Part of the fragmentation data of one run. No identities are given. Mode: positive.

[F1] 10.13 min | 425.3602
132.101[94], 160.121[68], 160.993[85], 173.136[72], 181.096[89], 184.882[83], 192.078[106], 202.967[68], 275.231[83], 279.186[68]
288.952[63], 291.977[77], 340.087[88], 347.751[86], 353.154[89], 353.274[78], 368.362[72], 378.240[59], 379.296[74], 405.381[63]
423.228[78], 425.362[999]

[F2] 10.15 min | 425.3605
125.000[90], 135.116[104], 138.092[63], 140.954[94], 140.996[91], 150.945[67], 157.105[71], 177.169[130], 187.149[84], 213.157[94]
223.127[107], 249.224[67], 267.149[63], 340.381[102], 362.226[96], 364.185[116], 409.289[70], 416.986[67], 422.333[73], 423.383[71]
423.453[74], 425.359[999]

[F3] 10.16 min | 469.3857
102.092[122], 103.056[137], 115.988[113], 116.075[137], 151.162[124], 192.142[144], 195.146[150], 215.176[106], 227.198[128], 242.210[135]
253.836[104], 254.246[259], 254.276[106], 255.246[177], 270.239[351], 271.118[104], 285.284[221], 288.267[113], 336.800[110], 339.230[130]
368.354[104], 469.384[999]

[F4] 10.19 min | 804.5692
99.081[160], 101.097[162], 117.094[413], 138.117[208], 157.105[153], 175.135[445], 176.138[198], 184.075[349], 185.125[141], 186.126[999]
187.128[162], 200.120[201], 215.145[157], 233.177[584], 233.200[283], 255.159[146], 291.215[249], 302.212[141], 389.253[299], 407.289[155]
471.235[178], 802.548[150]

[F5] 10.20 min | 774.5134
124.090[134], 167.072[134], 177.121[123], 184.071[417], 185.079[132], 228.092[138], 288.162[173], 291.220[130], 306.185[134], 316.178[173]
334.174[147], 336.807[184], 369.343[143], 410.275[130], 484.007[132], 487.349[132], 631.571[151], 643.532[127], 715.490[138], 756.548[176]
772.502[239], 774.517[999]

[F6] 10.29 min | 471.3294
160.113[195], 161.018[126], 229.003[144], 244.840[161], 250.100[161], 251.041[155], 270.238[198], 288.247[210], 290.797[218], 312.302[123]
323.348[132], 339.087[138], 362.230[253], 366.335[152], 413.127[132], 425.329[135], 433.298[152], 444.161[164], 453.451[129], 469.390[238]
469.657[129], 471.329[999]

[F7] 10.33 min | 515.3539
170.962[134], 190.904[136], 196.124[110], 223.159[125], 243.098[121], 251.047[267], 268.815[129], 280.879[119], 307.114[999], 319.796[131]
336.800[148], 350.790[127], 363.174[604], 363.805[127], 364.181[176], 398.372[125], 402.282[115], 408.785[117], 419.228[280], 426.789[117]
513.502[119], 515.355[500]

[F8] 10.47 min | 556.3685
87.046[824], 117.088[637], 168.153[612], 184.887[662], 197.038[624], 250.093[599], 253.108[674], 257.264[649], 264.275[649], 266.237[699]
278.167[587], 283.276[687], 286.134[624], 297.269[762], 319.267[837], 371.243[861], 415.250[649], 419.229[599], 451.011[662], 462.361[699]
512.386[599], 553.388[999]

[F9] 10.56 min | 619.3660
128.070[241], 134.998[304], 159.144[172], 174.029[175], 223.890[175], 225.881[175], 233.200[202], 239.018[308], 282.267[179], 312.024[185]
351.952[179], 404.301[195], 417.323[192], 457.978[192], 475.987[192], 477.985[241], 490.276[212], 502.312[192], 540.006[370], 559.517[304]
560.514[195], 619.364[999]

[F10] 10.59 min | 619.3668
167.998[182], 175.016[221], 175.138[182], 243.933[179], 253.222[170], 264.265[354], 301.168[170], 319.904[191], 391.975[212], 393.975[224]
475.992[433], 476.969[206], 477.988[209], 511.264[300], 540.007[587], 542.005[197], 551.291[170], 558.012[315], 558.062[197], 559.519[303]
579.373[170], 619.365[999]

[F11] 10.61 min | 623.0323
267.933[300], 282.253[450], 287.929[316], 289.946[347], 311.954[300], 322.293[336], 329.958[507], 387.234[285], 400.942[321], 413.975[512]
456.006[305], 475.988[440], 477.985[657], 478.999[554], 479.290[388], 492.294[347], 540.006[999], 558.020[440], 620.371[393], 621.381[362]
621.422[383], 623.025[875]

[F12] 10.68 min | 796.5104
137.110[142], 145.088[142], 149.131[116], 226.129[140], 234.896[130], 260.164[165], 439.818[126], 466.981[133], 471.355[137], 505.377[119]
543.380[133], 562.436[123], 600.982[119], 698.619[140], 738.546[999], 738.625[205], 738.659[233], 739.555[298], 740.543[305], 741.554[121]
793.483[533], 794.489[356]

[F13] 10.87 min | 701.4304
83.087[59], 123.116[70], 157.117[71], 186.122[74], 198.859[80], 264.271[194], 265.275[63], 272.975[82], 282.280[89], 331.209[62]
341.324[62], 382.785[60], 423.265[66], 439.419[58], 477.431[57], 497.544[63], 520.512[133], 531.419[80], 600.716[64], 684.288[90]
698.941[58], 701.429[999]

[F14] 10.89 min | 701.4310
80.058[162], 95.089[208], 124.086[187], 124.121[162], 155.011[154], 247.244[152], 264.269[999], 265.271[200], 282.284[241], 335.175[160]
411.323[165], 504.512[157], 520.510[198], 568.469[179], 610.749[154], 620.961[154], 682.557[439], 683.674[154], 698.442[154], 698.950[271]
699.421[168], 701.430[969]

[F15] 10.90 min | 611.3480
70.958[101], 169.119[99], 196.038[129], 204.119[120], 217.087[84], 223.058[99], 253.051[120], 263.197[296], 265.168[99], 310.342[87]
313.182[999], 314.184[437], 315.183[101], 318.987[97], 413.329[106], 507.311[99], 549.328[85], 553.391[938], 554.389[179], 555.399[137]
575.495[96], 609.343[289]

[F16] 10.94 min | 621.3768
105.004[164], 157.012[162], 247.209[203], 268.958[149], 271.121[167], 286.992[151], 309.952[193], 313.181[999], 314.182[252], 328.958[154]
338.303[151], 341.037[154], 404.480[205], 455.982[187], 539.999[401], 553.390[511], 554.395[249], 555.400[170], 573.392[151], 575.374[164]
619.368[699], 619.441[239]

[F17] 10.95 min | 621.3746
124.004[202], 243.138[202], 250.263[186], 289.943[173], 313.180[999], 314.176[196], 351.967[189], 422.675[180], 477.990[199], 502.446[225]
534.336[180], 540.005[833], 540.992[206], 553.389[623], 554.390[222], 573.356[215], 579.569[173], 609.202[202], 618.600[307], 619.366[852]
619.435[356], 619.524[186]

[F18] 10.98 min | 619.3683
101.060[528], 105.006[479], 117.058[455], 130.162[593], 137.136[447], 140.904[479], 158.969[658], 208.964[544], 309.330[552], 313.182[999]
314.186[715], 453.345[447], 455.982[577], 476.988[406], 477.300[414], 540.018[747], 547.346[414], 553.395[983], 554.434[447], 580.959[422]
617.450[617], 619.377[901]

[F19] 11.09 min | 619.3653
106.963[395], 115.079[326], 117.965[500], 157.105[409], 201.161[354], 242.897[368], 260.100[451], 282.297[402], 291.943[444], 315.168[423]
368.400[416], 415.967[354], 416.953[333], 446.879[347], 464.951[340], 475.980[347], 477.864[402], 558.025[437], 574.367[576], 617.013[354]
617.572[375], 619.367[999]

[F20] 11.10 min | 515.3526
93.071[85], 115.962[92], 124.984[88], 159.119[94], 185.085[90], 228.230[103], 242.841[94], 256.274[85], 257.115[111], 267.881[131]
275.106[101], 285.821[100], 318.792[88], 336.804[88], 369.232[98], 426.801[186], 427.253[103], 432.971[94], 469.321[171], 473.364[143]
513.206[85], 515.355[999]

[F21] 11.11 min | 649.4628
93.073[109], 98.063[105], 139.077[130], 213.079[198], 242.847[98], 264.267[140], 282.279[130], 288.938[83], 316.846[83], 329.160[83]
334.978[102], 360.378[83], 407.212[85], 409.218[93], 535.313[187], 536.314[114], 537.348[195], 538.388[105], 589.440[172], 647.442[583]
647.633[83], 649.468[999]

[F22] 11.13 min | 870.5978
87.045[879], 88.049[387], 117.095[447], 145.086[304], 175.137[470], 200.120[999], 201.120[285], 203.128[548], 229.145[879], 233.176[400]
235.158[345], 258.161[571], 261.169[378], 262.172[281], 287.180[341], 322.883[281], 325.205[295], 374.254[281], 417.257[313], 457.263[479]
867.617[428], 870.608[364]

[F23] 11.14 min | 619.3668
90.979[232], 162.049[268], 183.843[224], 240.193[248], 242.977[228], 251.097[252], 281.082[196], 283.858[208], 290.925[260], 303.938[256]
311.954[200], 325.051[196], 366.368[248], 394.911[212], 418.240[196], 452.980[208], 480.710[200], 518.976[228], 540.018[264], 573.355[244]
615.572[248], 619.371[999]

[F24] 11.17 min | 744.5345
162.091[158], 184.071[144], 240.890[146], 244.131[122], 255.164[172], 257.184[130], 269.088[125], 308.150[261], 309.154[139], 342.885[139]
397.399[158], 445.266[151], 533.448[127], 546.874[148], 605.556[127], 607.014[134], 672.511[132], 683.505[134], 686.564[146], 690.508[163]
701.394[146], 744.529[999]

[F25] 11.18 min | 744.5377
88.083[109], 203.131[96], 216.925[105], 251.091[198], 252.093[98], 269.173[145], 276.185[117], 277.153[105], 306.170[96], 308.147[96]
311.126[98], 416.085[113], 437.200[102], 460.269[100], 506.352[100], 572.380[96], 605.549[137], 684.516[235], 687.506[117], 742.537[190]
742.778[117], 744.541[999]

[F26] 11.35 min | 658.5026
82.947[156], 136.123[113], 177.111[85], 203.974[76], 215.147[104], 225.073[154], 303.180[78], 329.190[98], 362.279[86], 405.306[108]
432.233[78], 434.263[139], 466.350[101], 490.079[81], 541.145[80], 544.360[123], 546.372[225], 549.356[108], 600.369[123], 612.475[80]
656.486[262], 658.506[999]

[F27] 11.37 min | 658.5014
88.047[75], 161.021[92], 177.013[75], 198.921[70], 207.065[87], 225.071[159], 264.113[75], 317.207[92], 322.340[75], 367.965[76]
393.223[84], 395.022[75], 499.287[72], 539.463[72], 544.361[78], 545.370[102], 546.383[192], 594.979[84], 636.240[90], 655.498[159]
656.488[169], 658.501[999]

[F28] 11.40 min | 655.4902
115.971[472], 141.067[372], 163.111[380], 164.120[519], 172.045[403], 192.064[410], 192.142[496], 207.063[534], 208.909[364], 250.087[457]
264.117[945], 266.137[488], 277.200[441], 281.273[480], 297.270[426], 434.248[503], 453.286[457], 544.367[767], 546.376[999], 650.982[387]
652.539[356], 655.483[589]

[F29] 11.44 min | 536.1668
149.047[336], 167.060[236], 169.062[149], 221.090[159], 223.063[161], 262.253[265], 281.051[381], 281.293[290], 282.279[579], 283.040[202]
283.282[332], 299.063[999], 299.309[361], 300.065[167], 301.061[239], 318.800[149], 319.794[230], 344.979[188], 346.970[175], 359.031[243]
363.787[177], 415.038[298]

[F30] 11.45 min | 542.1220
102.092[348], 134.984[329], 135.001[416], 200.860[317], 222.985[273], 224.787[341], 256.264[577], 264.267[317], 267.296[285], 282.054[323]
282.278[279], 283.266[534], 284.255[416], 284.278[391], 300.056[267], 311.300[559], 341.207[366], 375.971[323], 425.001[298], 483.064[410]
509.355[273], 542.121[999]

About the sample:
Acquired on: maXis
Run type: blank
Project: CF Strains ASM Media
MassIVE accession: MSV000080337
